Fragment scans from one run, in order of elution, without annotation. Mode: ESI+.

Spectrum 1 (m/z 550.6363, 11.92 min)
137.0575	49
193.0806	68
267.1188	48
298.3467	100
309.1570	50
351.2103	52
475.2692	48

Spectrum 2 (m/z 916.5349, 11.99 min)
191.0137	5
465.2195	5
597.4926	5
721.4751	13
780.5416	100
781.5463	58
782.5588	14
782.7455	6
783.5618	5
834.5810	6
848.5161	10

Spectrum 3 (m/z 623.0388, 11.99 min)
158.9645	18
179.0656	17
221.1110	15
226.9523	16
277.1385	17
341.1534	14
381.1603	15
391.9684	16
393.9727	32
415.9715	21
455.9841	15
475.9883	21
477.9908	28
485.2536	14
539.9990	100
540.9892	14
558.0200	28
621.4195	15

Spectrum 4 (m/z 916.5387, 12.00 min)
385.2103	6
597.4836	7
700.9276	5
721.4728	29
722.4659	8
755.5217	5
780.5412	100
781.5474	59
782.5645	14
848.5563	10

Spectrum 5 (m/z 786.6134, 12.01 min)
146.9829	10
184.0737	100
185.0772	12
782.5507	9
783.5516	9

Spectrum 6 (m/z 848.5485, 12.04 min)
86.0994	5
146.9813	5
575.4988	4
597.4799	17
598.4819	11
721.4706	30
722.4748	15
780.5433	100
781.5474	44
782.5535	13

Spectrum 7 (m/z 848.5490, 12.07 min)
146.9827	6
597.4812	12
598.4821	5
721.4670	27
722.4752	12
780.5430	100
781.5446	54
782.5525	15

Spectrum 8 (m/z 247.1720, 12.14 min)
83.0618	9
107.0620	12
124.0882	100
125.0909	6
148.0878	17
165.1142	4

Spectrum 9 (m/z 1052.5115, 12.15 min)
226.9545	4
721.4732	6
780.5444	100
781.5493	47
782.5504	15
848.5300	19
849.5367	12

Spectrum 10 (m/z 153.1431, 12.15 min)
69.0725	9
96.0810	30
97.0769	10
98.0847	14
108.0775	5
111.0925	24
112.0994	5
123.0935	7
124.1028	4
125.1114	14
136.1062	5
137.1093	7
153.1396	100

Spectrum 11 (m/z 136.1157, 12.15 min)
64.9298	9
77.0385	6
79.0556	22
91.0548	12
92.0507	6
93.0575	6
94.0649	5
105.0469	7
106.0678	41
107.0682	5
120.0817	100
121.0896	83
134.1003	8
136.1129	21

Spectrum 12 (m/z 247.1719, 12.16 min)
83.0623	6
107.0621	12
124.0886	100
125.0911	6
148.0883	20
165.1153	4

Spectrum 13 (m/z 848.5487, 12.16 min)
146.9837	7
597.4856	13
598.4872	4
721.4758	24
722.4823	11
780.5474	100
781.5511	42
782.5545	11

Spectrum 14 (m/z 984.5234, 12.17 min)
226.9547	4
721.4847	9
722.4813	5
780.5492	100
781.5512	49
782.5576	15
848.5345	19
849.5354	8

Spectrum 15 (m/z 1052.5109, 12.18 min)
597.4751	5
711.5413	4
723.4681	5
780.5519	100
781.5525	58
782.5594	15
834.6083	4
848.5321	21
849.5336	11
986.4542	7

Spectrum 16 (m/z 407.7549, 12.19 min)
86.0989	66
125.0016	44
153.0223	20
163.0186	73
170.9982	39
181.0276	39
184.0750	100
184.9897	23
185.0145	33
199.0033	21
199.0264	29
225.0453	46
239.0575	31
240.1026	19
334.1695	23
335.1560	28
337.1696	61
338.1629	20

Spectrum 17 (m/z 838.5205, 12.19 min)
146.9838	14
184.0762	25
575.5048	6
597.4871	13
598.4946	7
652.6078	8
721.4795	23
722.4834	14
776.5263	6
776.6002	12
780.5502	100
781.5500	43
782.5602	12
834.5957	7
835.5958	11
835.6633	22
836.6680	13
838.5128	13

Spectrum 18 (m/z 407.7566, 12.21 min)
86.0985	38
125.0018	26
163.0184	29
170.9978	13
181.0293	15
184.0754	43
185.0124	21
186.9846	9
189.0074	12
199.0046	14
225.0425	18
239.0605	10
333.1564	20
334.1699	25
335.1679	100
336.1707	18
337.1696	26
339.1669	9

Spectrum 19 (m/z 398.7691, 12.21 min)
86.0990	14
125.0032	10
163.0175	9
166.0656	5
295.1945	8
313.2073	9
319.1965	96
320.2001	22
331.2184	7
337.2064	100
338.2097	23
355.2190	8

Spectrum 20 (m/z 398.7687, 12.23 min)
86.0987	16
125.0021	11
162.9495	4
163.0183	17
181.0286	6
295.1963	10
313.2065	13
319.1961	92
320.1993	17
331.2180	6
337.2072	100
338.2112	17
355.2175	5

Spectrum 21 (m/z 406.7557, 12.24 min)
86.0995	19
163.0176	21
184.0739	12
201.0254	8
206.9254	6
214.9191	24
225.0476	6
232.9276	19
240.1006	7
283.1228	8
321.2161	6
333.1590	25
334.1672	10
335.1677	100
336.1716	17
337.1700	9
343.1995	13
353.1814	11

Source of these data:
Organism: Homo sapiens
MS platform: maXis
Run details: material: blood serum; clinical group: inflammatory bowel disease
Study: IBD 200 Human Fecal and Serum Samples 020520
